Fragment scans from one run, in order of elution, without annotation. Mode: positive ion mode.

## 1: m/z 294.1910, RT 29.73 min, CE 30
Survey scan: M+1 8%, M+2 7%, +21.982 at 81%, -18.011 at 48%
peak_list = [(67.0547, 1.00), (100.9617, 0.99), (164.0910, 1.00), (193.1239, 0.90)]

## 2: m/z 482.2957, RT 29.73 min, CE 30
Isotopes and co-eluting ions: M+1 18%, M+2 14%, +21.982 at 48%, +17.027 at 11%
peak_list = [(59.7039, 0.99), (97.0650, 0.98), (145.2395, 1.00), (182.0626, 0.84)]

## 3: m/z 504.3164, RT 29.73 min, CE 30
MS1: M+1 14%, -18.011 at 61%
peak_list = [(87.0432, 0.42), (88.1120, 1.00), (97.0647, 0.73), (230.9614, 0.51)]

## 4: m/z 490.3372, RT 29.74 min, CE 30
peak_list = [(66.0974, 0.33), (88.0294, 0.34), (88.1122, 1.00), (88.9162, 0.34), (97.0650, 0.54), (99.0435, 0.43), (146.0829, 0.41)]

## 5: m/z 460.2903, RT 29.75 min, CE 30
peak_list = [(74.0964, 0.62), (88.1119, 1.00), (99.0438, 0.56), (109.1014, 0.63), (339.0366, 0.54), (415.2004, 0.65)]

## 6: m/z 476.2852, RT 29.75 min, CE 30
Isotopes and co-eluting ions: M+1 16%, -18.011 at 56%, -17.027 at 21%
peak_list = [(56.9158, 0.60), (59.0600, 0.63), (88.1120, 1.00), (113.0592, 0.54), (289.7837, 0.57), (412.8274, 0.64)]

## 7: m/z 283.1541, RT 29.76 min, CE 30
peak_list = [(60.9352, 0.67), (104.9920, 0.72), (121.4588, 0.58), (143.2202, 0.73), (275.6767, 0.60), (283.1514, 1.00)]

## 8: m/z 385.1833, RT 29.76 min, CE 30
peak_list = [(97.0645, 0.77), (123.0417, 1.00), (255.1214, 0.64), (358.0891, 0.62), (380.1487, 0.74)]

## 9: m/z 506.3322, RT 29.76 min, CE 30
peak_list = [(71.8571, 0.57), (77.7503, 0.56), (88.1119, 1.00), (100.4707, 0.56), (150.8980, 0.58), (315.3467, 0.61)]

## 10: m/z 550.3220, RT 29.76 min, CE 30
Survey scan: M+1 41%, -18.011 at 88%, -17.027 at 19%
peak_list = [(97.0650, 0.86), (99.0434, 0.87), (120.0282, 0.75), (255.1960, 0.89), (454.4423, 1.00), (472.2478, 0.74)]

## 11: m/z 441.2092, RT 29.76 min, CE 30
peak_list = [(59.0601, 0.96), (137.0583, 0.92), (138.8394, 0.84), (149.0041, 0.77), (175.2275, 1.00)]

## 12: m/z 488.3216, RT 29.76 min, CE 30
peak_list = [(58.0909, 0.44), (83.6042, 0.39), (88.1121, 1.00), (113.0598, 0.55), (140.6242, 0.42), (184.6084, 0.55), (228.4743, 0.45), (334.2798, 0.53), (418.6287, 0.44)]

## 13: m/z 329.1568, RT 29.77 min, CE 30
peak_list = [(186.8055, 0.82), (255.1216, 0.78), (301.7836, 0.65), (329.1575, 1.00)]

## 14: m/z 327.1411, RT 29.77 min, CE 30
peak_list = [(136.0847, 0.61), (137.0576, 1.00), (138.1278, 0.68), (240.9587, 0.68)]

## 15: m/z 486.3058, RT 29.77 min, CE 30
peak_list = [(59.0606, 0.35), (88.1122, 1.00), (89.8792, 0.33), (169.0696, 0.38), (212.9306, 0.40), (221.2741, 0.42)]

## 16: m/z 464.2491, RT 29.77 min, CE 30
peak_list = [(71.0494, 0.90), (99.0441, 1.00), (167.1411, 0.77), (222.8728, 0.75), (352.2159, 0.74)]

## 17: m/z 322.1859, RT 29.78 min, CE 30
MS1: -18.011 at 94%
peak_list = [(57.8197, 0.88), (62.7393, 0.85), (239.8707, 1.00), (291.9259, 0.88), (307.0453, 0.85)]

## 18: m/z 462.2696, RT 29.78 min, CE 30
peak_list = [(88.1119, 1.00), (99.0442, 0.73), (113.0594, 0.56), (131.1304, 0.47)]

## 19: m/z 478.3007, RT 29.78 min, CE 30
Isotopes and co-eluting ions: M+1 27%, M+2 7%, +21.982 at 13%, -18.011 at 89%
peak_list = [(88.1114, 0.71), (89.0542, 0.66), (97.0646, 1.00), (99.0440, 0.85), (351.6746, 0.75), (368.4206, 0.81)]

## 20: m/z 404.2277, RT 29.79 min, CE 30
peak_list = [(56.1801, 0.38), (88.1121, 1.00), (123.0803, 0.44), (165.2992, 0.31), (169.0854, 0.42), (257.3616, 0.37)]

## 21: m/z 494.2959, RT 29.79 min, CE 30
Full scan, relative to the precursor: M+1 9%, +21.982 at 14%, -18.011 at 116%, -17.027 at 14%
peak_list = [(55.9543, 0.86), (57.0335, 0.83), (69.9594, 1.00), (88.9490, 0.79), (99.0444, 0.91), (103.9927, 0.80), (122.0653, 0.86), (177.0944, 0.86), (199.0710, 0.91), (206.2194, 0.81), (229.2126, 0.83), (234.8225, 0.86), (252.8684, 0.83), (282.7104, 0.95), (299.0251, 0.91), (340.6920, 0.80), (366.7462, 0.88), (442.9406, 0.84)]

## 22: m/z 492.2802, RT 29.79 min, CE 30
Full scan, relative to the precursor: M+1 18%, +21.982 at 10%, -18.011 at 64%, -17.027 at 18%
peak_list = [(59.0604, 0.84), (74.0960, 0.67), (88.1120, 0.87), (169.0860, 0.77), (236.1334, 0.65), (363.1687, 1.00)]

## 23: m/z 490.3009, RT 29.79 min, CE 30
peak_list = [(59.0604, 0.42), (65.0069, 0.32), (88.1122, 1.00), (266.8964, 0.40), (472.7656, 0.32)]

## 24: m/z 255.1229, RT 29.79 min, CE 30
peak_list = [(68.9769, 0.77), (111.0448, 0.83), (136.9506, 0.77), (219.1020, 0.83), (219.1436, 0.78), (237.1837, 1.00)]

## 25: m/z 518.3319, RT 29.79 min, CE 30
peak_list = [(88.1118, 1.00), (118.8502, 0.61), (178.7946, 0.82), (298.3561, 0.75)]

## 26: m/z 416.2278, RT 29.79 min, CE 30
peak_list = [(59.0601, 0.31), (67.0704, 0.26), (74.0964, 0.39), (88.1120, 1.00), (153.0821, 0.29), (309.3369, 0.30)]

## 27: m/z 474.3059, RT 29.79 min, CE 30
peak_list = [(59.0605, 0.48), (74.0962, 0.48), (88.1118, 1.00), (159.9652, 0.45), (161.9926, 0.42)]

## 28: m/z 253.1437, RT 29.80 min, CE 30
peak_list = [(54.5190, 0.81), (56.1892, 0.82), (57.8646, 0.85), (70.7468, 1.00), (95.5986, 0.80), (96.5752, 0.85), (111.0809, 0.96), (152.8661, 0.85), (170.8732, 0.85)]

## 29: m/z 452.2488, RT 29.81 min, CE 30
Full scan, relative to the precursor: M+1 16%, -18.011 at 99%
peak_list = [(52.8432, 0.91), (155.2424, 0.96), (162.0305, 1.00), (163.8826, 0.92)]

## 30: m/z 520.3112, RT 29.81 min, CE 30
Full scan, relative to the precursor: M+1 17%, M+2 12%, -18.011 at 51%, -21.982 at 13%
peak_list = [(88.1122, 1.00), (97.0647, 0.97), (123.0806, 1.00), (263.2089, 0.75), (324.7422, 0.83)]

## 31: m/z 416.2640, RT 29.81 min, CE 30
peak_list = [(68.4149, 0.31), (73.8319, 0.27), (88.1120, 1.00), (122.5719, 0.27), (132.1022, 0.31), (229.4167, 0.30), (294.8899, 0.32)]

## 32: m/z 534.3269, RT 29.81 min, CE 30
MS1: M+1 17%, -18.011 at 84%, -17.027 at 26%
peak_list = [(64.5686, 0.91), (65.4239, 0.86), (144.9933, 0.79), (153.7416, 0.88), (173.1308, 0.86), (214.2785, 0.75), (237.7189, 1.00)]

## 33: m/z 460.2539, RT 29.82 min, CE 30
peak_list = [(50.3461, 0.54), (59.1893, 0.52), (69.7780, 0.48), (76.3304, 0.60), (88.1121, 1.00), (90.1681, 0.60), (249.3836, 0.56)]

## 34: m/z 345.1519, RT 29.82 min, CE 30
peak_list = [(59.0600, 0.62), (60.2594, 0.76), (60.3582, 0.62), (78.0076, 0.59), (104.9924, 1.00), (134.3935, 0.64)]

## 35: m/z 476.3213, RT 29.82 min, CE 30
peak_list = [(51.1178, 0.77), (51.6581, 0.99), (83.4986, 0.93), (87.3854, 0.83), (88.1119, 0.96), (89.2787, 0.74), (197.5046, 0.97), (211.1588, 1.00)]

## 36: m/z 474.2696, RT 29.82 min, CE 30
peak_list = [(72.9767, 0.44), (88.1122, 1.00), (102.1285, 0.51), (133.1311, 0.51), (189.0772, 0.55), (445.1505, 0.71)]

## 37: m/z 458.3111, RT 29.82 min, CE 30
peak_list = [(84.0216, 0.97), (88.1116, 1.00), (93.9952, 0.85), (361.1977, 0.98), (362.7470, 0.90)]

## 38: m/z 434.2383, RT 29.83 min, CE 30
peak_list = [(74.0963, 0.66), (77.0944, 0.36), (88.1122, 1.00), (295.8213, 0.35)]

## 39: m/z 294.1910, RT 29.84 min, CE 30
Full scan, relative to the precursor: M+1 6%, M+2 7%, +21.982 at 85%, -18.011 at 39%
peak_list = [(58.6509, 0.79), (69.9779, 0.75), (92.3307, 1.00), (93.7085, 0.79)]

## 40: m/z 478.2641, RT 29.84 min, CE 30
peak_list = [(88.1113, 0.58), (99.0440, 1.00), (402.9905, 0.45), (462.1856, 0.52)]

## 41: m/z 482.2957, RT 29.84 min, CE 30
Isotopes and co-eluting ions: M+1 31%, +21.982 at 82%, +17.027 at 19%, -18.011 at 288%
peak_list = [(66.0240, 1.00), (66.8416, 0.76), (67.0342, 0.86), (233.4309, 0.80)]

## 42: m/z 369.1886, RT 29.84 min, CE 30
peak_list = [(59.9125, 0.79), (70.9650, 0.77), (95.9734, 0.90), (96.2734, 1.00), (335.6086, 0.82)]

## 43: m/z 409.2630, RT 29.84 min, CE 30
peak_list = [(58.7848, 1.00), (66.8305, 0.87), (92.3661, 0.92), (120.4016, 0.99), (393.3579, 0.96), (398.4282, 0.94)]

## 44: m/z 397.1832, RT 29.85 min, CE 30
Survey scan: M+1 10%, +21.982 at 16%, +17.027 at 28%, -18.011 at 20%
peak_list = [(66.7720, 1.00), (81.1359, 1.00), (82.5352, 0.84), (122.3179, 0.99), (175.4792, 0.85), (195.2212, 0.84), (204.0150, 0.88)]

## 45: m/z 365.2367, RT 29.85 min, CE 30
peak_list = [(104.9925, 1.00)]

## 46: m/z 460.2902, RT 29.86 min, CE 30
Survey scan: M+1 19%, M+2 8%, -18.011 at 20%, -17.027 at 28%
peak_list = [(55.4017, 0.55), (74.0964, 0.69), (88.1121, 1.00), (169.7497, 0.47), (184.5770, 0.47), (188.4352, 0.53)]

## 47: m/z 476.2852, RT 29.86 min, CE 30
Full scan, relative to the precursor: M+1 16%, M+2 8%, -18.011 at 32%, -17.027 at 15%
peak_list = [(59.0603, 1.00), (60.0625, 1.00), (60.9467, 0.81), (113.0592, 0.90), (125.8976, 0.81), (146.8656, 0.85), (232.8107, 0.85)]

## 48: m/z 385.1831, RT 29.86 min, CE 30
peak_list = [(88.1119, 0.44), (97.0645, 1.00), (281.0004, 0.41)]

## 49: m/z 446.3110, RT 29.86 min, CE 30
peak_list = [(59.0604, 0.57), (88.1121, 1.00), (95.9504, 0.35), (123.0799, 0.35), (298.2669, 0.43), (359.1096, 0.36), (380.3265, 0.31)]

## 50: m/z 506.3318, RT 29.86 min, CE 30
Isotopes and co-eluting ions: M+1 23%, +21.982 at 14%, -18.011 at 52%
peak_list = [(82.9582, 0.30), (88.1119, 1.00), (97.0650, 0.40), (98.9405, 0.35), (99.0441, 0.51), (137.9876, 0.29), (445.8061, 0.31)]

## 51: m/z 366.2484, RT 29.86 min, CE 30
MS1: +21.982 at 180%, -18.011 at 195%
peak_list = [(50.8418, 0.94), (54.0567, 0.93), (56.4011, 1.00), (80.3563, 0.90), (100.5432, 0.97), (118.9916, 0.98), (347.7682, 0.89)]

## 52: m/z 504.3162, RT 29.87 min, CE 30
peak_list = [(59.0605, 0.33), (88.1119, 1.00), (99.0438, 0.38), (102.1270, 0.40), (171.9632, 0.41), (391.3269, 0.40)]

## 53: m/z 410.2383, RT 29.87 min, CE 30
peak_list = [(50.7756, 0.52), (80.2137, 0.52), (97.0642, 1.00), (141.3580, 0.71), (149.8528, 0.54), (154.2550, 0.56), (162.4936, 0.64), (274.2760, 0.54), (284.6758, 0.55)]

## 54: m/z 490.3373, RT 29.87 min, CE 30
peak_list = [(59.0605, 0.34), (88.1118, 1.00), (97.0646, 0.46), (123.0803, 0.34), (240.9802, 0.31), (264.3240, 0.32)]

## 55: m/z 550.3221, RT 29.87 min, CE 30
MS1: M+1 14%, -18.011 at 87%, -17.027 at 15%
peak_list = [(59.0603, 1.00), (135.0616, 0.78), (218.2138, 0.82)]

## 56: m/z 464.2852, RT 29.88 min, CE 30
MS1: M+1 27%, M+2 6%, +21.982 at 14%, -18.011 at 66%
peak_list = [(97.0646, 1.00), (123.0806, 0.94), (186.9737, 0.66), (438.1305, 0.63)]

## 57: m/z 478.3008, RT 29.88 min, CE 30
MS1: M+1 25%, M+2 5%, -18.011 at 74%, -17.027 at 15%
peak_list = [(59.0602, 1.00), (99.0439, 0.77), (343.6924, 0.77), (393.4530, 0.67)]

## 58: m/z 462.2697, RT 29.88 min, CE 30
peak_list = [(59.0605, 0.36), (88.1121, 1.00), (102.1281, 0.33), (332.6814, 0.30)]

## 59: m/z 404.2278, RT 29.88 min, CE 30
peak_list = [(88.1120, 1.00), (97.0646, 0.27), (123.0808, 0.25), (188.9051, 0.21)]

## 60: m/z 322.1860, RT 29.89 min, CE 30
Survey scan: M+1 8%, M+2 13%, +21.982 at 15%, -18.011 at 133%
peak_list = [(53.0390, 1.00), (63.0188, 0.72), (95.0852, 0.81), (166.8496, 0.89)]

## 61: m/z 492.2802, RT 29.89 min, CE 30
peak_list = [(59.0604, 1.00), (97.0646, 0.83), (102.1278, 0.79), (178.7969, 0.79), (218.8647, 0.63), (248.1949, 0.71), (293.1583, 0.78)]

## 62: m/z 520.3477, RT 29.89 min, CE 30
peak_list = [(88.1118, 1.00), (113.0599, 0.71), (123.0811, 0.65), (253.2919, 0.56), (324.9522, 0.55), (432.0531, 0.53), (475.0966, 0.55)]

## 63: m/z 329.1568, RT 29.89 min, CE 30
peak_list = [(98.9772, 0.74), (155.9288, 0.71), (282.8938, 0.81), (329.1562, 1.00)]

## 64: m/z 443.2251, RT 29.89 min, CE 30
peak_list = [(65.0174, 0.78), (88.1118, 1.00), (163.7981, 0.88)]

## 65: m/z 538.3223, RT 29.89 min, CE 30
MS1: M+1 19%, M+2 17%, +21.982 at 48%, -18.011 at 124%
peak_list = [(217.2665, 0.97), (247.9727, 0.88), (314.1764, 1.00)]

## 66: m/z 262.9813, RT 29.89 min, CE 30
peak_list = [(65.6570, 0.28), (104.9920, 1.00), (108.5886, 0.27), (127.0756, 0.23), (173.7270, 0.28), (219.2400, 0.27)]

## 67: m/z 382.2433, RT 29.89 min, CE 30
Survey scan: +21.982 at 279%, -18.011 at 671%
peak_list = [(133.0977, 0.89), (233.8713, 0.85), (251.0868, 1.00), (347.6888, 0.97)]

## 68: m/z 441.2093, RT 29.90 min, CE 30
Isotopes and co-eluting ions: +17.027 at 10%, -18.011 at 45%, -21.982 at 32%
peak_list = [(80.9059, 0.98), (94.1038, 0.91), (123.0806, 0.90), (167.0635, 0.85), (284.2897, 0.89), (290.1406, 1.00)]

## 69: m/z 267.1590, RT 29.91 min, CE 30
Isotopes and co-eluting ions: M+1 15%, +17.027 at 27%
peak_list = [(61.0628, 0.70), (109.1010, 1.00), (116.9133, 0.76), (126.0096, 0.70), (126.9228, 0.81)]

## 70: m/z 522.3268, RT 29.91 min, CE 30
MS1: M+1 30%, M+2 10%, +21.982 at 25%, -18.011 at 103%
peak_list = [(88.1123, 0.90), (97.0646, 1.00), (123.0799, 0.72), (162.9518, 0.65), (320.0152, 0.75)]

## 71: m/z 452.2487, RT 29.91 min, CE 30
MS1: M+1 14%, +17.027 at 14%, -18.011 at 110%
peak_list = [(83.3592, 0.96), (88.1117, 0.97), (96.2426, 0.97), (97.0646, 1.00), (316.6082, 0.99)]

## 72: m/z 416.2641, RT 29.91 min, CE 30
peak_list = [(53.2836, 0.35), (60.4793, 0.34), (61.6715, 0.32), (74.0962, 0.36), (88.1119, 1.00), (102.1273, 0.51)]

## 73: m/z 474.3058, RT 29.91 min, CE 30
peak_list = [(69.8909, 0.33), (88.1123, 1.00), (131.8821, 0.30), (422.3163, 0.35)]

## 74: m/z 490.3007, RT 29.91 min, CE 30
peak_list = [(59.0606, 0.50), (88.1120, 0.98), (97.0646, 1.00), (258.7344, 0.63)]

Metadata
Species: Caenorhabditis elegans
Mass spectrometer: Thermo Orbitrap ID-X Tribrid
Time: day 1 adult
Genotype: wild type
Material: whole worms (day 1 adults)
Method: positive mode lipidomics, C18
Medium: NGM plates with OP50, 51 mM NaCl
Run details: sample source: C.Elegans tissue
Dataset: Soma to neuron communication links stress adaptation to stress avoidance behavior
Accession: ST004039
